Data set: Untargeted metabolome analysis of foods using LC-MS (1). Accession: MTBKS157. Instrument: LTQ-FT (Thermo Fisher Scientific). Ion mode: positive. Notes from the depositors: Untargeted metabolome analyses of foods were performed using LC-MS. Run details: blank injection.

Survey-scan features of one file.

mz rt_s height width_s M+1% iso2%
613.786 6247 6.7e3 15 - -
850.253 6251 1.2e4 32 72 -
864.269 6252 1.9e4 34 69 45
690.515 6254 9.2e3 48 - -
613.794 6254 8.5e3 30 - -
852.250 6256 6.5e3 32 49 23
613.804 6260 6.6e3 11 - -
690.497 6267 7.0e3 18 - -
690.533 6271 8.8e3 18 - -
613.804 6271 8.6e3 16 - -
256.264 6278 1.6e4 14 18 -
568.549 6278 1.3e4 18 36 -
690.534 6290 9.3e3 7 - -
868.227 6292 8.3e3 14 65 44
1086.326 6295 8.6e3 84 103 82
282.279 6297 3.0e5 9 15 -
594.564 6297 1.0e5 9 30 5
628.195 6297 7.6e4 11 30 23
643.210 6297 1.7e4 11 - -
325.937 6305 2.5e4 6 - -
327.933 6305 9.5e3 6 - -
281.913 6305 8.7e3 6 - -
327.907 6307 1.9e4 9 - -
533.842 6307 9.2e3 6 - -
535.838 6309 4.4e4 6 10 -
520.736 6309 3.0e4 11 - -
303.883 6309 2.9e4 11 - -
494.811 6309 2.1e4 13 - -
690.495 6309 2.0e4 6 - -
613.775 6309 2.0e4 14 - -
562.950 6309 1.9e4 15 - -
843.092 6309 1.6e4 18 - -
517.715 6309 1.6e4 15 - -
614.737 6309 1.5e4 13 - -
561.193 6309 1.5e4 15 - -
962.240 6309 1.5e4 17 - -
224.012 6309 1.4e4 6 - -
750.201 6309 1.4e4 11 - -
964.821 6309 1.4e4 18 - -
959.673 6309 1.3e4 17 - -
552.399 6309 1.2e4 14 - -
748.639 6309 1.2e4 11 - -
637.663 6309 1.2e4 10 - -
612.644 6309 1.2e4 13 - -
199.988 6309 1.2e4 6 - -
673.218 6309 1.2e4 11 - -
747.085 6309 1.2e4 13 - -
563.832 6309 1.1e4 15 - -
967.415 6309 1.1e4 17 - -
394.575 6309 1.1e4 13 - -
560.319 6309 1.1e4 15 - -
424.926 6309 1.1e4 5 - -
1380.941 6309 9.9e3 6 - -
677.018 6309 9.8e3 11 - -
675.747 6309 9.7e3 13 - -
299.913 6309 9.5e3 8 - -
1120.605 6309 9.5e3 19 - -
403.808 6309 8.8e3 11 - -
1124.107 6309 8.7e3 17 - -
470.760 6309 8.6e3 11 - -
1127.630 6309 8.6e3 17 - -
344.910 6309 8.4e3 5 - -
674.480 6309 8.3e3 11 - -
1122.353 6309 8.3e3 13 - -
502.183 6309 8.3e3 8 - -
182.984 6309 8.0e3 8 - -
562.070 6309 8.0e3 11 - -
199.987 6309 7.5e3 8 - -
1125.866 6309 7.5e3 11 - -
671.960 6309 7.5e3 11 - -
920.647 6309 7.2e3 14 - -
1348.910 6309 7.2e3 14 - -
312.113 6309 7.2e3 6 - -
460.334 6309 7.1e3 5 - -
611.738 6309 7.0e3 6 - -
841.121 6309 6.9e3 18 - -
520.712 6309 6.8e3 17 - -
846.066 6309 6.8e3 17 77 -
483.070 6309 6.7e3 15 - -
615.789 6309 6.7e3 13 - -
1353.989 6309 6.7e3 8 - -
520.461 6309 6.4e3 13 48 -
482.099 6309 6.3e3 15 - -
370.835 6310 2.0e4 11 - -
224.011 6310 7.4e3 8 - -
169.977 6310 6.9e3 8 - -
169.977 6310 6.4e3 10 - -
690.469 6312 1.1e4 11 - -
613.753 6312 1.1e4 8 - -
286.881 6312 1.0e4 6 - -
789.102 6312 7.1e3 10 - -
552.380 6312 7.1e3 10 - -
324.207 6313 7.6e3 27 18 -
613.765 6315 9.7e3 17 - -
789.119 6317 7.7e3 25 - -
690.483 6318 9.4e3 25 - -
453.785 6326 8.0e3 28 - -
690.505 6327 6.2e3 24 - -
